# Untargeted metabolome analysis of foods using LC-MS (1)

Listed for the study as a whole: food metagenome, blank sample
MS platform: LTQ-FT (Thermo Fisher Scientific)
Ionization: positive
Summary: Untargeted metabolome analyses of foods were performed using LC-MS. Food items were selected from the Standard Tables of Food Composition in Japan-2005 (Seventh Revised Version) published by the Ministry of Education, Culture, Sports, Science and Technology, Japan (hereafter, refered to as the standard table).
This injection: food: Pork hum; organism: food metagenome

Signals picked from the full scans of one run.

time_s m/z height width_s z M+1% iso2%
2896 980.595 1.3e5 32 - - -
2896 1007.288 1.2e5 15 - - -
2896 563.832 1.1e5 114 - - -
2896 610.564 1.1e5 116 - - -
2896 919.497 1.1e5 22 - - -
2896 846.067 1.1e5 100 - - -
2896 945.820 1.1e5 23 2 81 -
2896 1169.141 9.0e4 10 - - -
2896 671.960 8.7e4 64 - - -
2896 966.117 8.4e4 116 - - -
2896 1053.707 8.1e4 32 - - -
2896 615.790 7.9e4 90 - - -
2896 674.480 7.2e4 68 - - -
2897 1056.339 2.0e5 12 2 85 -
2897 1089.581 2.0e5 16 - - -
2897 938.856 1.8e5 12 3 134 -
2897 1351.027 1.6e5 16 - - -
2897 914.903 1.6e5 18 - - -
2897 1016.559 1.5e5 18 - - -
2897 1050.856 1.4e5 15 - - -
2897 1016.672 1.4e5 16 - - -
2897 1306.861 1.2e5 23 - - -
2897 1056.960 1.2e5 10 - - -
2897 1204.595 1.1e5 13 - - -
2897 845.073 1.1e5 72 - - -
2897 1204.739 8.6e4 15 - - -
2897 937.367 8.1e4 10 - - -
2897 1142.687 7.1e4 18 - - -
2897 937.256 6.7e4 10 - - -
2897 1305.774 6.4e4 16 - - -
2897 539.591 6.2e4 13 - - -
2897 840.138 5.4e4 68 - - -
2899 914.102 2.0e5 18 - - -
2899 1051.136 1.9e5 20 - - -
2899 843.870 1.8e5 18 - - -
2899 938.968 1.8e5 18 3 111 -
2899 1088.578 1.5e5 20 - - -
2899 897.512 1.5e5 13 - - -
2899 945.920 1.5e5 11 - - -
2899 999.026 1.4e5 28 - - -
2899 1305.288 1.3e5 27 - - -
2899 1350.453 1.1e5 22 1 88 -
2899 1143.629 9.2e4 13 - - -
2899 1054.531 9.2e4 7 - - -
2899 1054.406 8.4e4 16 - - -
2899 1287.247 8.3e4 15 - - -
2899 1142.811 7.3e4 16 - - -
2899 559.448 7.0e4 97 - - -
2899 450.504 6.3e4 114 - - -
2899 481.776 5.8e4 25 - - -
2901 1404.942 1.9e5 13 3 169 -
2901 1053.837 1.9e5 21 - - -
2901 1181.900 1.9e5 12 2 92 -
2901 897.913 1.7e5 15 - - -
2901 677.019 1.6e5 112 - - -
2901 1204.882 1.4e5 11 - - -
2901 920.436 1.3e5 13 - - -
2901 831.183 1.3e5 15 - - -
2901 946.121 1.2e5 22 - - -
2901 1351.173 1.2e5 21 - - -
2901 871.464 1.2e5 15 - - -
2901 847.063 1.1e5 79 - - -
2901 843.370 1.0e5 25 - - -
2901 981.865 1.0e5 27 - - -
2901 1051.069 9.8e4 22 - - -
2901 1144.747 9.8e4 23 - - -
2901 916.404 9.5e4 22 - - -
2901 1056.820 8.8e4 15 - - -
2901 579.135 8.1e4 15 - - -
2901 834.941 7.8e4 8 - - -
2901 943.284 7.3e4 21 - - -
2902 1055.088 2.0e5 13 - - -
2902 946.018 1.5e5 18 - - -
2902 1017.784 1.5e5 27 - - -
2902 916.204 1.4e5 13 - - -
2902 916.105 1.4e5 18 - - -
2902 1351.316 1.2e5 20 - - -
2902 1051.248 1.2e5 23 - - -
2902 1077.551 1.1e5 18 - - -
2902 938.080 1.1e5 11 - - -
2902 1052.215 1.1e5 12 - - -
2902 1131.382 1.1e5 44 - - -
2902 1017.673 1.0e5 20 - - -
2902 831.276 1.0e5 21 - - -
2902 1286.913 9.4e4 29 - - -
2902 1131.686 8.6e4 27 1 111 -
2904 1121.891 2.0e5 13 2 137 -
2904 1350.885 1.7e5 18 - - -
2904 831.640 1.6e5 16 - - -
2904 914.002 1.5e5 15 1 80 63
2904 939.414 1.5e5 23 - - -
2904 831.457 1.5e5 15 - - -
2904 898.112 1.4e5 18 - - -
2904 831.091 1.3e5 13 - - -
2904 831.365 1.3e5 22 - - -
2904 1010.786 1.2e5 11 - - -
2904 1419.787 1.1e5 17 - - -
2904 1050.712 1.0e5 18 - - -
2904 1350.601 1.0e5 18 - - -
2904 1018.115 1.0e5 15 - - -
